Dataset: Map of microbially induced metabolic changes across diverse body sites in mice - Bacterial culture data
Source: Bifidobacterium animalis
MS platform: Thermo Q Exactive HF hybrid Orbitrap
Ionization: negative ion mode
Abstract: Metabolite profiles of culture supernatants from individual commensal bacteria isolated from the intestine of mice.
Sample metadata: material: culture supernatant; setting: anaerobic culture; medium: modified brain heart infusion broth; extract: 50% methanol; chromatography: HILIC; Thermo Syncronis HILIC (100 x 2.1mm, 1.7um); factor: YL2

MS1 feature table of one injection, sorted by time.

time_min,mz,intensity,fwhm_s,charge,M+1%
4.19,232.931,7.3e4,68,-,-
4.19,155.951,7.3e4,28,-,-
4.19,89.008,4.9e4,16,-,-
4.19,151.060,4.3e4,10,-,-
4.19,299.113,3.1e4,7,-,-
4.19,85.999,3.0e4,24,-,-
4.19,182.009,1.7e4,6,-,-
4.19,207.038,1.5e4,8,-,-
4.19,127.076,1.4e4,6,-,-
4.19,171.885,1.3e4,10,-,-
4.19,83.930,1.3e4,26,-,-
4.19,412.029,1.2e4,14,-,-
4.20,265.146,7.5e4,6,-,-
4.20,255.071,7.0e4,14,1,13
4.20,328.186,4.6e4,5,-,-
4.20,334.998,4.4e4,10,-,-
4.20,412.171,4.1e4,6,-,-
4.20,314.113,4.1e4,5,-,-
4.20,390.178,3.6e4,9,-,-
4.20,173.962,3.3e4,34,-,-
4.20,155.906,3.1e4,14,-,-
4.20,284.980,1.7e4,8,-,-
4.20,508.249,1.7e4,5,-,-
4.20,386.111,1.4e4,8,-,-
4.20,157.930,1.1e4,28,-,-
4.20,298.128,1.0e4,4,-,-
4.21,191.049,9.4e4,5,-,-
4.21,148.043,7.7e4,5,-,-
4.21,371.111,4.3e4,4,-,-
4.21,206.048,3.3e4,7,-,-
4.21,141.066,3.0e4,7,-,-
4.21,197.066,2.9e4,10,-,-
4.21,266.075,2.1e4,14,-,-
4.21,239.996,2.0e4,8,-,-
4.21,279.980,1.6e4,8,-,-
4.21,179.877,1.5e4,12,-,-
4.21,292.054,1.4e4,8,-,-
4.21,445.209,1.4e4,5,-,-
4.21,159.915,1.2e4,12,-,-
4.21,73.029,1.2e4,14,-,-
4.21,99.045,1.1e4,21,-,-
4.22,266.826,6.6e4,8,-,-
4.22,388.186,6.0e4,7,-,-
4.22,253.043,5.7e4,7,-,-
4.22,319.982,4.2e4,13,-,-
4.22,273.977,4.0e4,16,-,-
4.22,179.879,3.0e4,12,-,-
4.22,95.013,3.0e4,13,-,-
4.22,424.029,2.3e4,10,-,-
4.22,332.004,2.1e4,12,-,-
4.22,201.926,2.1e4,12,-,-
4.22,97.029,1.7e4,20,-,-
4.22,244.908,1.4e4,10,-,-
4.22,392.175,1.3e4,7,-,-
4.22,411.223,1.3e4,8,-,-
4.22,324.839,1.3e4,7,-,-
4.23,238.038,6.7e4,9,-,-
4.23,263.016,5.9e4,8,-,-
4.23,293.047,4.9e4,10,-,-
4.23,274.857,3.6e4,6,-,-
4.23,208.060,3.6e4,6,-,-
4.23,203.905,3.5e4,10,-,-
4.23,259.900,2.4e4,10,-,-
4.23,251.851,1.8e4,12,-,-
4.23,245.971,1.8e4,26,-,-
4.23,262.833,1.7e4,10,-,-
4.23,388.123,1.6e4,6,-,-
4.23,260.112,1.5e4,6,-,-
4.23,285.839,1.3e4,6,-,-
4.23,98.949,1.2e4,14,-,-
4.23,123.911,1.1e4,12,-,-
4.23,268.821,1.1e4,8,-,-
4.23,249.060,1.0e4,6,-,-
4.24,158.900,6.9e4,13,-,-
4.24,313.868,5.2e4,7,-,-
4.24,179.883,3.7e4,12,-,-
4.24,229.860,3.0e4,5,-,-
4.24,201.051,2.6e4,8,-,-
4.24,343.080,2.1e4,11,-,-
4.24,159.898,1.9e4,12,-,-
4.24,183.847,1.7e4,15,-,-
4.24,186.903,1.7e4,11,-,-
4.24,291.097,1.7e4,6,-,-
4.24,169.988,1.2e4,14,-,-
4.24,151.947,1.2e4,18,-,-
4.25,199.880,7.0e4,11,-,-
4.25,206.854,3.5e4,10,-,-
4.25,114.933,3.2e4,113,-,-
4.25,349.932,2.4e4,8,-,-
4.25,238.020,1.8e4,5,-,-
4.25,399.169,1.6e4,7,-,-
4.25,468.098,1.5e4,6,-,-
4.25,181.881,1.5e4,8,-,-
4.25,236.894,1.5e4,16,-,-
4.25,97.968,1.4e4,9,-,-
4.25,392.981,1.3e4,11,-,-
4.25,104.953,1.3e4,37,-,-
4.25,351.091,1.2e4,12,-,-
4.25,258.923,1.1e4,15,-,-
4.26,376.163,7.7e4,8,1,14
4.26,125.024,4.5e4,14,-,-
4.26,290.862,4.5e4,12,-,-
4.26,311.108,3.2e4,6,-,-
4.26,287.087,2.9e4,7,-,-
4.26,326.925,2.9e4,14,-,-
4.26,121.913,2.2e4,14,-,-
4.26,118.926,2.0e4,65,-,-
4.26,301.833,1.7e4,11,-,-
4.26,285.037,1.5e4,8,-,-
4.26,267.943,1.5e4,15,-,-
4.26,292.859,1.5e4,10,-,-
4.26,385.908,1.4e4,9,-,-
4.26,389.189,1.3e4,6,-,-
4.26,313.175,1.2e4,3,-,-
4.26,156.951,1.1e4,24,-,-
4.27,118.924,4.6e4,19,-,-
4.27,131.046,4.3e4,5,-,-
4.27,144.959,4.0e4,40,-,-
4.27,374.129,2.9e4,47,-,-
4.27,179.010,2.8e4,12,-,-
4.27,301.103,2.5e4,6,-,-
4.27,151.996,2.2e4,16,-,-
4.27,213.123,2.1e4,10,-,-
4.27,425.202,2.0e4,10,-,-
4.27,225.913,1.8e4,16,-,-
4.27,323.005,1.8e4,17,-,-
4.27,227.959,1.8e4,20,-,-
4.27,520.249,1.8e4,9,-,-
4.27,207.050,1.7e4,7,-,-
4.27,277.972,1.6e4,22,-,-
4.27,393.186,1.5e4,8,-,-
4.27,148.062,1.5e4,5,-,-
4.27,229.915,1.3e4,44,-,-
4.27,101.924,1.3e4,42,-,-
4.27,185.844,1.2e4,16,-,-
4.27,350.107,1.1e4,11,-,-
4.27,317.990,1.1e4,9,-,-
4.28,128.959,8.5e4,41,-,-
4.28,85.029,8.0e4,16,-,-
4.28,88.040,6.5e4,5,-,-
4.28,308.097,3.1e4,17,-,-
4.28,179.099,3.0e4,5,-,-
4.28,121.971,2.9e4,10,-,-
4.28,172.946,2.0e4,24,-,-
4.28,199.977,2.0e4,26,-,-
4.28,183.029,2.0e4,6,-,-
4.28,180.972,1.5e4,16,-,-
4.28,343.890,1.5e4,12,-,-
4.28,113.988,1.2e4,42,-,-
4.28,126.952,1.1e4,7,-,-
4.28,194.045,1.0e4,3,-,-
4.28,310.121,1.0e4,6,-,-
4.29,117.928,7.4e4,110,-,-
4.29,139.039,1.9e4,5,-,-
4.29,95.050,1.5e4,5,-,-
4.29,101.941,1.4e4,12,-,-
4.31,157.871,6.9e4,10,-,-
4.31,303.919,6.8e4,19,-,-
4.31,168.989,3.2e4,5,-,-
4.31,212.978,2.9e4,4,-,-
4.31,169.833,2.8e4,7,-,-
4.31,79.957,1.2e4,12,-,-
4.31,110.933,1.0e4,108,-,-
4.32,309.118,6.3e4,8,-,-
4.32,134.865,5.8e4,9,-,-
4.32,305.916,4.7e4,18,-,-
4.32,102.956,4.0e4,34,-,-
4.32,202.071,2.8e4,7,-,-
4.32,167.836,2.4e4,7,-,-
4.32,190.949,1.3e4,38,-,-
4.32,245.077,1.3e4,7,-,-
4.32,180.972,1.3e4,21,-,-
4.32,229.938,1.1e4,31,-,-
4.32,59.996,1.0e4,19,-,-
4.33,134.864,8.7e4,12,-,-
4.33,339.896,5.5e4,11,-,-
4.33,341.893,5.4e4,20,-,-
4.33,214.071,3.1e4,7,-,-
4.33,461.107,2.9e4,5,1,24
4.33,283.128,2.2e4,6,-,-
4.33,297.078,1.8e4,12,-,-
4.33,197.042,1.6e4,8,-,-
4.34,136.862,3.3e4,14,-,-
4.34,92.928,1.2e4,29,-,-
4.36,249.807,5.7e4,7,-,-
4.36,89.008,4.0e4,3,-,-
4.36,198.087,3.8e4,8,-,-
4.36,237.039,2.3e4,5,-,-
4.36,139.003,1.9e4,7,-,-
4.36,227.959,1.5e4,3,-,-
4.36,284.112,1.1e4,5,-,-
4.37,425.239,6.9e4,7,1,24
4.37,170.045,4.2e4,28,-,-
4.37,121.029,3.3e4,7,-,-
4.37,366.107,3.1e4,14,-,-
4.37,336.080,2.7e4,6,-,-
4.37,329.006,2.7e4,6,-,-
4.37,259.128,2.7e4,8,-,-
4.37,287.040,1.8e4,6,-,-
4.37,251.064,1.4e4,5,-,-
4.38,297.069,7.7e4,6,1,12
4.38,300.097,7.2e4,5,-,-
4.38,146.045,6.9e4,11,-,-
4.38,314.098,5.8e4,6,1,12
4.38,459.171,2.9e4,5,-,-
4.38,341.095,2.1e4,5,-,-
4.38,200.055,1.5e4,5,-,-
4.38,514.187,1.5e4,7,-,-
4.38,313.043,1.0e4,7,-,-
4.39,160.061,9.4e4,7,-,-
4.39,298.128,4.3e4,5,-,-
4.39,372.158,3.6e4,5,-,-
4.39,265.058,1.6e4,7,-,-
4.41,262.038,6.8e4,6,1,10
4.42,276.076,2.5e4,17,-,-
4.42,374.170,2.1e4,6,-,-
4.42,161.997,1.8e4,15,-,-
4.42,422.122,1.0e4,4,-,-
4.43,114.055,9.0e4,5,-,-
4.43,372.095,7.9e4,5,1,16
4.43,243.061,6.9e4,8,1,11
4.43,220.046,6.0e4,7,-,-
4.43,171.007,5.5e4,6,-,-
4.43,89.008,3.4e4,7,-,-
4.43,260.020,3.4e4,5,-,-
4.43,219.043,3.3e4,9,-,-
4.43,291.957,3.1e4,5,-,-
4.43,168.988,2.7e4,7,-,-
4.43,247.044,2.5e4,7,-,-
4.43,192.989,1.5e4,6,-,-
4.43,346.975,1.3e4,5,-,-
4.43,171.029,1.3e4,5,-,-
4.43,314.902,1.3e4,4,-,-
4.43,354.870,1.2e4,6,-,-
4.43,227.139,1.1e4,16,-,-
4.43,339.903,1.0e4,5,-,-
4.44,162.982,2.1e4,12,-,-
4.44,212.978,2.0e4,8,-,-
4.45,234.955,4.9e4,5,-,-
4.45,181.036,4.2e4,7,-,-
4.45,158.045,3.4e4,7,-,-
4.45,186.045,2.6e4,14,-,-
4.45,157.012,1.9e4,5,-,-
4.45,519.210,1.8e4,3,-,-
4.45,173.004,1.7e4,5,-,-
4.45,218.991,1.4e4,6,-,-
4.45,352.873,1.4e4,6,-,-
4.45,320.891,1.3e4,5,-,-
4.45,426.095,1.2e4,5,-,-
4.45,198.968,1.1e4,6,-,-
4.46,362.147,8.4e4,5,1,19
4.46,411.186,5.1e4,5,1,19
4.46,271.005,2.1e4,7,-,-
4.46,190.071,2.0e4,7,-,-
4.46,157.967,1.7e4,28,-,-
4.46,394.157,1.6e4,4,-,-
4.46,506.233,1.1e4,4,-,-
4.46,302.942,1.1e4,6,-,-
4.47,389.166,4.0e4,5,-,-
4.47,377.156,2.8e4,4,-,-
4.47,568.296,2.6e4,3,-,-
4.47,341.043,2.4e4,4,-,-
4.47,226.082,2.1e4,7,-,-
4.47,249.060,2.0e4,5,-,-
4.47,295.065,1.5e4,5,-,-
4.47,454.082,1.4e4,5,-,-
4.47,249.054,1.4e4,5,-,-
4.47,434.158,1.4e4,3,-,-
4.47,280.960,1.2e4,6,-,-
4.48,421.181,8.2e4,4,-,-
4.48,277.094,4.0e4,4,-,-
4.48,483.244,3.2e4,3,1,24
4.48,348.116,2.5e4,3,-,-
4.48,136.909,1.3e4,31,-,-
4.49,144.029,8.1e4,5,-,-
4.49,339.091,3.0e4,6,-,-
4.49,361.114,1.8e4,5,-,-
4.49,312.074,1.5e4,6,-,-
4.49,115.039,1.2e4,10,-,-
4.49,324.092,1.2e4,4,-,-
4.49,141.019,1.0e4,10,-,-
4.49,284.957,1.0e4,18,-,-
4.51,322.103,3.2e4,6,-,-
4.51,199.108,2.8e4,9,-,-
4.51,191.931,1.1e4,20,-,-
4.51,366.129,1.0e4,6,-,-
4.52,89.008,3.3e4,6,-,-
4.52,222.810,2.6e4,4,-,-
4.52,180.899,1.6e4,25,-,-
4.52,331.092,1.2e4,4,-,-
4.53,157.871,5.9e4,5,-,-
4.53,238.128,2.0e4,16,-,-
4.53,250.071,1.3e4,4,-,-
4.54,84.990,7.5e4,27,-,-
4.54,241.822,2.2e4,6,-,-
4.54,195.106,1.1e4,14,-,-
4.54,298.139,1.0e4,12,-,-
4.55,220.813,1.1e5,10,-,-
4.55,102.948,5.4e4,25,-,-
4.55,185.949,5.3e4,25,-,-
4.55,339.198,3.9e4,10,1,19
4.55,246.846,3.6e4,12,-,-
4.55,244.849,3.5e4,10,-,-
4.55,249.807,3.4e4,7,-,-
4.55,160.841,2.8e4,13,-,-
4.55,267.855,2.6e4,7,-,-
4.55,188.932,1.8e4,22,-,-
4.55,443.190,1.5e4,10,-,-
4.55,144.943,1.4e4,30,-,-
4.55,278.827,1.3e4,12,-,-
4.55,141.959,1.2e4,29,-,-
4.55,416.165,1.2e4,5,-,-
4.55,96.009,1.0e4,10,-,-
4.56,157.036,3.7e4,6,-,-
4.56,258.914,1.3e4,12,-,-
4.56,298.176,1.1e4,5,-,-
4.58,204.065,1.1e4,47,-,-
4.59,173.056,9.0e4,6,1,7
4.59,202.035,7.1e4,5,-,-
4.59,113.035,5.4e4,6,-,-
4.59,143.045,1.9e4,7,-,-
4.59,398.090,1.3e4,35,-,-
4.59,376.113,1.2e4,3,-,-
4.59,202.996,1.2e4,5,-,-
4.59,533.223,1.1e4,3,-,-
4.60,325.183,7.1e4,10,1,18
4.60,341.043,6.6e4,5,1,11
4.60,326.095,6.2e4,4,1,13
4.60,348.116,6.2e4,5,1,14
4.60,401.959,5.6e4,5,-,-
4.60,403.956,4.7e4,5,-,-
4.60,242.115,4.2e4,3,-,-
4.60,197.129,3.7e4,5,-,-
4.60,353.131,3.6e4,5,-,-
4.60,331.149,3.4e4,4,1,16
4.60,387.048,3.3e4,5,-,-
4.60,299.076,3.1e4,5,-,-
4.60,505.226,2.8e4,3,-,-
4.60,261.087,2.7e4,4,-,-
4.60,115.020,2.6e4,20,-,-
4.60,369.030,2.5e4,4,-,-
4.60,325.079,2.5e4,5,-,-
4.60,526.223,2.5e4,5,-,-
4.60,145.931,2.2e4,26,-,-
4.60,396.061,2.1e4,3,-,-
4.60,263.100,1.7e4,5,-,-
4.60,300.101,1.7e4,3,-,-
4.60,405.953,1.6e4,3,-,-
4.60,329.086,1.3e4,4,-,-
4.60,228.087,1.1e4,5,-,-
4.60,426.058,1.1e4,4,-,-
4.61,328.186,9.3e4,5,1,15
4.61,257.818,3.4e4,8,-,-
4.61,136.862,2.3e4,15,-,-
4.61,215.885,1.3e4,9,-,-
4.61,336.040,1.3e4,3,-,-
4.61,301.073,1.1e4,3,-,-
4.62,311.167,5.8e4,12,1,16
4.62,255.821,4.3e4,7,-,-
4.62,151.060,3.0e4,12,-,-
4.62,174.001,2.4e4,8,-,-
4.62,259.815,1.1e4,8,-,-
4.62,148.918,1.0e4,11,-,-
4.63,201.801,6.8e4,9,-,-
4.63,193.815,3.4e4,9,-,-
4.63,89.008,2.8e4,6,-,-
4.63,101.980,2.6e4,8,-,-
4.63,146.923,2.6e4,14,-,-
4.63,207.918,2.4e4,7,-,-
4.63,129.975,2.3e4,7,-,-
4.63,430.028,1.4e4,21,-,-
4.65,128.008,3.8e4,2,-,-
4.65,89.040,2.7e4,12,-,-
4.65,387.139,2.4e4,6,-,-
4.65,262.038,2.3e4,6,-,-
4.65,437.238,1.0e4,10,-,-
4.66,213.123,8.5e4,13,-,-
4.66,392.142,3.8e4,4,-,-
4.66,285.144,2.7e4,6,-,-
4.66,208.855,2.7e4,5,-,-
4.66,128.061,2.7e4,3,-,-
4.66,271.985,2.1e4,4,-,-
4.67,245.059,5.2e4,5,-,-
4.67,388.186,4.3e4,4,1,30
4.67,300.790,3.0e4,4,-,-
4.67,93.045,2.4e4,10,-,-
4.67,252.086,2.3e4,5,-,-
4.67,182.092,2.3e4,6,-,-
4.67,297.078,2.0e4,4,-,-
4.67,343.124,1.9e4,5,-,-
4.67,175.024,1.7e4,8,-,-
4.67,316.150,1.5e4,4,-,-
4.67,264.009,1.4e4,3,-,-
4.67,494.260,1.2e4,4,-,-
4.68,85.029,1.0e5,5,-,-
4.68,360.176,7.7e4,8,-,-
4.68,242.012,5.3e4,4,-,-
4.68,321.172,3.1e4,4,-,-
4.68,294.129,2.8e4,4,-,-
4.68,267.952,2.2e4,4,-,-
